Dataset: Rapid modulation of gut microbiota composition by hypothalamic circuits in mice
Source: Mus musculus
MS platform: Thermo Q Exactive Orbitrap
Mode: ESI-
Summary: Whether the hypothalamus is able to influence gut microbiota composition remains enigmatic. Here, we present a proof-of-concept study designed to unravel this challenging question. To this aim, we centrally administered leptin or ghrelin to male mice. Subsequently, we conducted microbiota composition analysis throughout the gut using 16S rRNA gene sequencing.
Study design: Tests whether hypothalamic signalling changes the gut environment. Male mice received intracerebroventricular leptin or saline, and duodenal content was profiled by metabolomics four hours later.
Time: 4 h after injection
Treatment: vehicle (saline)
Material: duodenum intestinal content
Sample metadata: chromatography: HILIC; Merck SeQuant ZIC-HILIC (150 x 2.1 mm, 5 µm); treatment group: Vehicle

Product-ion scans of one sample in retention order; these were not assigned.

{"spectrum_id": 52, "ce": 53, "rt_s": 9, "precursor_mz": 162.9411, "ions": [[91.9891, 42], [61.9883, 1000]]}

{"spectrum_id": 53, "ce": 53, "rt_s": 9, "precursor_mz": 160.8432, "ions": [[160.8437, 1000], [124.9903, 217], [116.7940, 222], [113.7083, 226], [107.5793, 217], [100.6890, 256], [94.9017, 254], [89.3801, 223], [84.7422, 196], [78.6801, 212]]}

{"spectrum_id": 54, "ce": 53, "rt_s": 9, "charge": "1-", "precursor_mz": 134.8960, "ions": [[134.8962, 1000], [131.1726, 88], [99.9269, 896], [92.0263, 213], [73.0720, 63], [65.0148, 89]]}

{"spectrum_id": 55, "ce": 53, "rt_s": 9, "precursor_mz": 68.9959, "ions": [[64.7839, 1000], [60.8954, 943], [54.6482, 867]]}

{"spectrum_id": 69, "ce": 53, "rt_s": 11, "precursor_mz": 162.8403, "ions": [[162.8405, 189], [61.9883, 1000]]}

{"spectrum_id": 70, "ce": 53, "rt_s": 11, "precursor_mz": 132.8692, "ions": [[132.8691, 570], [115.9224, 91], [115.0053, 312], [112.9871, 109], [71.0141, 226], [68.9959, 1000]]}

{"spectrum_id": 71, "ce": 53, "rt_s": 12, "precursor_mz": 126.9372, "ions": [[112.3911, 146], [95.5741, 136], [94.3747, 135], [91.1322, 125], [82.9466, 1000], [57.6330, 114], [56.7646, 108]]}

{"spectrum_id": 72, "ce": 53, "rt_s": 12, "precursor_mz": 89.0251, "ions": [[89.0251, 1000], [80.1061, 81], [75.1032, 85], [51.9064, 82]]}

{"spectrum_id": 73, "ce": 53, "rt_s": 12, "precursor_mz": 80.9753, "ions": [[72.9638, 985], [68.9230, 1000], [58.6924, 904]]}

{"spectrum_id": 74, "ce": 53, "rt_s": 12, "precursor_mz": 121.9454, "ions": [[91.9935, 45], [61.9883, 1000]]}

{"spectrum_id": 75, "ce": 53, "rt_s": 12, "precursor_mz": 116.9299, "ions": [[116.9299, 567], [99.9268, 1000], [73.0298, 138]]}

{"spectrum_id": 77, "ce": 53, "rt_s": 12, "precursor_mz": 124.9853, "ions": [[96.9613, 156], [61.9883, 1000], [61.5258, 46]]}

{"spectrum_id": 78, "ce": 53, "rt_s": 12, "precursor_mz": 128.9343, "ions": [[99.9267, 245], [91.9922, 199], [84.9438, 1000], [62.9997, 148]]}

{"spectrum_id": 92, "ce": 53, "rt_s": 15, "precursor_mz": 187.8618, "ions": [[159.8797, 493], [141.8695, 592], [111.8485, 157], [91.9922, 189], [61.9883, 1000], [54.0142, 156]]}

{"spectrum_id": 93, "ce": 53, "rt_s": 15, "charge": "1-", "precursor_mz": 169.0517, "ions": [[169.0519, 545], [85.0303, 677], [83.0146, 1000], [55.0189, 615]]}

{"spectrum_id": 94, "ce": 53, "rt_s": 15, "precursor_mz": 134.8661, "ions": [[134.8670, 1000], [108.1150, 72], [99.9270, 723], [92.0262, 241], [65.0146, 180]]}

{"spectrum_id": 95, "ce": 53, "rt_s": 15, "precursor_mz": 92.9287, "ions": [[92.9288, 583], [65.9986, 385], [65.0146, 1000], [50.9504, 216]]}

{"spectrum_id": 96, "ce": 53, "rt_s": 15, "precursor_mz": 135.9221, "ions": [[105.6097, 79], [91.9893, 120], [86.6966, 108], [81.3906, 82], [81.2750, 77], [61.9884, 1000]]}

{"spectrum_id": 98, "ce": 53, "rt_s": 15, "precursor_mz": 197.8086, "ions": [[197.8098, 293], [162.8404, 1000], [160.8428, 530], [61.9884, 553]]}

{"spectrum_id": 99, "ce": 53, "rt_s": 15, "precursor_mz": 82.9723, "ions": [[78.0510, 969], [75.5423, 1000], [51.3736, 826]]}

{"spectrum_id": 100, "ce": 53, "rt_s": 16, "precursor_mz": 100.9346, "ions": [[100.9348, 1000], [61.9992, 751]]}

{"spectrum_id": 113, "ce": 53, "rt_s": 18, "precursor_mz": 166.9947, "ions": [[68.9958, 1000], [65.9342, 191], [64.9646, 202], [60.9539, 178]]}

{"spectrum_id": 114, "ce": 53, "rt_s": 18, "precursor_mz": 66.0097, "ions": [[66.0098, 1000], [60.6552, 17], [53.3012, 17]]}

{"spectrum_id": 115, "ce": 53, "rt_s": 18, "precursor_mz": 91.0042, "ions": [[60.7766, 1000], [59.6156, 832], [56.6660, 875], [55.5560, 935], [52.0185, 839]]}

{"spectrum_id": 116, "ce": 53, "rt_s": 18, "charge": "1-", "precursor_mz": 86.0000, "ions": [[86.0003, 1000], [78.7378, 69], [60.3997, 63], [57.7414, 61]]}

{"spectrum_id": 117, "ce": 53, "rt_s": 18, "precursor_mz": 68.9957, "ions": [[63.4301, 1000]]}

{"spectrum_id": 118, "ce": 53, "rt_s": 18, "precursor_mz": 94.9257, "ions": [[94.9265, 1000], [85.1745, 533], [64.5951, 595], [53.8210, 530], [51.6007, 403]]}

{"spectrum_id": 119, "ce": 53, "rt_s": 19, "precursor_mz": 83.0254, "ions": [[83.0257, 1000], [69.9321, 157], [66.0704, 114], [61.9857, 139], [61.0457, 137], [55.0142, 140]]}

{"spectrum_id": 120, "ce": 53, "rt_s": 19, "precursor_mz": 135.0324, "ions": [[135.0325, 378], [99.9268, 1000], [92.0264, 590], [65.0145, 333], [57.0048, 111]]}

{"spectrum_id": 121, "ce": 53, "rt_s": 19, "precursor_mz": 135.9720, "ions": [[135.9727, 196], [100.9269, 72], [77.9633, 75], [61.9884, 1000], [61.0357, 66]]}

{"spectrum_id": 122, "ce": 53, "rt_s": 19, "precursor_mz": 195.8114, "ions": [[195.8118, 316], [160.8434, 1000], [158.1819, 334], [91.9925, 473], [65.0542, 233], [61.9882, 388]]}

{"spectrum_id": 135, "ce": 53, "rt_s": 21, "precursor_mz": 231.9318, "ions": [[162.8726, 82], [100.9352, 79], [99.9270, 110], [91.9927, 89], [61.9883, 1000]]}

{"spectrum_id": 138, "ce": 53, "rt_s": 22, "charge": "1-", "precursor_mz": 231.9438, "ions": [[99.9271, 266], [91.9917, 199], [61.9883, 1000], [51.9122, 61]]}

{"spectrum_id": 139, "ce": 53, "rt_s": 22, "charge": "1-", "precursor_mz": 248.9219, "ions": [[214.3286, 453], [110.4165, 452], [99.9268, 1000], [91.9901, 1000], [71.3603, 440], [62.9442, 400]]}

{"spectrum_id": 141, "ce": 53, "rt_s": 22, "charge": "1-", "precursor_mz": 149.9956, "ions": [[131.9198, 471], [105.2931, 381], [100.3036, 500], [99.9199, 372], [91.9901, 1000], [86.7520, 450], [69.7941, 384], [69.3133, 364], [58.3890, 367]]}

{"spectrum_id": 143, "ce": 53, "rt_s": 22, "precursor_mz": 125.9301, "ions": [[125.9306, 702], [110.6431, 304], [106.2912, 327], [102.3784, 342], [99.1749, 309], [94.6718, 279], [91.9919, 1000], [81.3706, 347], [66.6803, 267], [59.1600, 325], [57.1422, 285], [54.7952, 258], [52.8187, 314]]}

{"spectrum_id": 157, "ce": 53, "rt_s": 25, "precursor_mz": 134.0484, "ions": [[134.0486, 1000], [107.0375, 387], [86.6971, 424], [61.0483, 365], [58.6366, 340]]}

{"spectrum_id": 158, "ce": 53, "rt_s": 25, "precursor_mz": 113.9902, "ions": [[69.9994, 834], [68.9957, 1000], [64.9086, 527], [51.9105, 433]]}

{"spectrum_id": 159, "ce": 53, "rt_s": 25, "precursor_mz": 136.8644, "ions": [[136.8643, 1000], [99.9270, 689], [91.9931, 553], [91.9877, 411], [65.9985, 346], [50.0486, 189]]}

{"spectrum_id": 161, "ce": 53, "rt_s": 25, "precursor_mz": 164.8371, "ions": [[164.8373, 1000], [136.9625, 436], [130.1589, 425], [114.0958, 352], [91.9926, 598], [61.9884, 631]]}

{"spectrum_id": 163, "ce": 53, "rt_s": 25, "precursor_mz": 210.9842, "ions": [[196.4281, 412], [178.3319, 466], [173.3652, 415], [161.7090, 400], [138.9884, 496], [121.7829, 434], [91.9914, 1000], [82.4052, 393], [72.3165, 377], [70.3043, 346], [57.2103, 414], [55.8175, 304], [54.5105, 327]]}

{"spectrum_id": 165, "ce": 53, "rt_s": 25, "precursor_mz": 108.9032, "ions": [[91.9931, 1000], [89.7855, 476], [86.2154, 481], [83.1740, 544], [80.7251, 510], [74.6317, 609], [73.6129, 549], [68.1788, 455], [66.2125, 493], [65.6626, 571], [57.3050, 507]]}

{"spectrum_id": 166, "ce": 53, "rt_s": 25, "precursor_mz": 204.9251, "ions": [[142.1141, 105], [97.0519, 109], [91.9910, 261], [84.0661, 95], [61.9884, 1000]]}

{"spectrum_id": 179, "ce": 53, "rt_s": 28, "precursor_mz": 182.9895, "ions": [[112.9871, 269], [68.9959, 1000]]}

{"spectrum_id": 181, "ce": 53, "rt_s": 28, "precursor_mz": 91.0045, "ions": [[84.0111, 849], [82.9356, 812], [79.9825, 791], [77.9544, 948], [76.9954, 849], [74.0401, 885], [72.0840, 1000], [67.9302, 844], [60.9823, 863], [58.9555, 822], [54.9110, 757], [52.0020, 852], [51.9306, 768], [50.9482, 767], [50.0318, 720]]}

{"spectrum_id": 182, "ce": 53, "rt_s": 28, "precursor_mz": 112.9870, "ions": [[68.9959, 1000]]}

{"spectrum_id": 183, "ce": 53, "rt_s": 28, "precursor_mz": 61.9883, "ions": [[61.9884, 1000]]}

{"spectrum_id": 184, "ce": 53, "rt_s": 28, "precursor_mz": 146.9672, "ions": [[61.9884, 1000]]}

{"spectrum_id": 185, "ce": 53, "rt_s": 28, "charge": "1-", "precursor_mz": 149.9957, "ions": [[149.9957, 1000], [106.0060, 461], [62.9725, 153], [50.0043, 135]]}

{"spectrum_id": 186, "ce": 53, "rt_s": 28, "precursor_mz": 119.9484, "ions": [[61.9884, 1000]]}

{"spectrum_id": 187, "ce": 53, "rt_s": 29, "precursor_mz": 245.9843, "ions": [[61.9883, 1000]]}

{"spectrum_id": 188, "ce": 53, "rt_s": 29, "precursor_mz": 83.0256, "ions": [[83.0257, 1000], [65.8770, 108], [65.1075, 101], [59.7222, 106], [57.5691, 111]]}

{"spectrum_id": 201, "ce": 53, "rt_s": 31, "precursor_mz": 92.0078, "ions": [[85.2419, 1000], [72.3931, 845], [72.3022, 977], [55.7982, 740]]}

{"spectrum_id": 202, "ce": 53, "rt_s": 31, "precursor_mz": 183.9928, "ions": [[113.9903, 154], [112.9870, 84], [91.9892, 64], [69.9992, 456], [68.9959, 1000]]}

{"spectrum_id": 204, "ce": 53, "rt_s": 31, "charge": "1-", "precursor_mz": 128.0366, "ions": [[128.0368, 1000], [115.6246, 109], [114.9703, 117], [92.6435, 104]]}

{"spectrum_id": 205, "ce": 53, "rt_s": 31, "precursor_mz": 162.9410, "ions": [[105.9218, 40], [91.9912, 44], [61.9883, 1000]]}

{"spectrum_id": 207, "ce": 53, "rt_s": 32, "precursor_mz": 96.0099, "ions": [[96.0103, 445], [68.0144, 993], [63.9147, 218], [50.0035, 1000]]}

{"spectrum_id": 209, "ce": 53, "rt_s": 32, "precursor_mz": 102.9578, "ions": [[91.9942, 1000], [91.9886, 986], [90.9564, 441], [61.9886, 734]]}

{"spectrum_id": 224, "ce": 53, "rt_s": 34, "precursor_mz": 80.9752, "ions": [[67.2474, 845], [65.4433, 1000], [64.5445, 883], [60.3346, 941], [54.5520, 871], [51.1390, 870]]}

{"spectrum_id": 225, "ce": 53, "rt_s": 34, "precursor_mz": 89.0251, "ions": [[89.0250, 1000], [82.9755, 105], [74.8052, 102], [62.0961, 96], [57.8335, 112]]}

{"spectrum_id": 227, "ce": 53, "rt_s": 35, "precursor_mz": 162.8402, "ions": [[162.8410, 112], [61.9883, 1000]]}

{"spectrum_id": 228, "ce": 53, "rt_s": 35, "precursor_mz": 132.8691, "ions": [[132.8692, 786], [115.9218, 86], [115.0050, 406], [112.9871, 209], [91.9904, 107], [71.0141, 269], [68.9958, 1000]]}

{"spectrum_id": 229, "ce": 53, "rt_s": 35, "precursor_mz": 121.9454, "ions": [[61.9884, 1000]]}
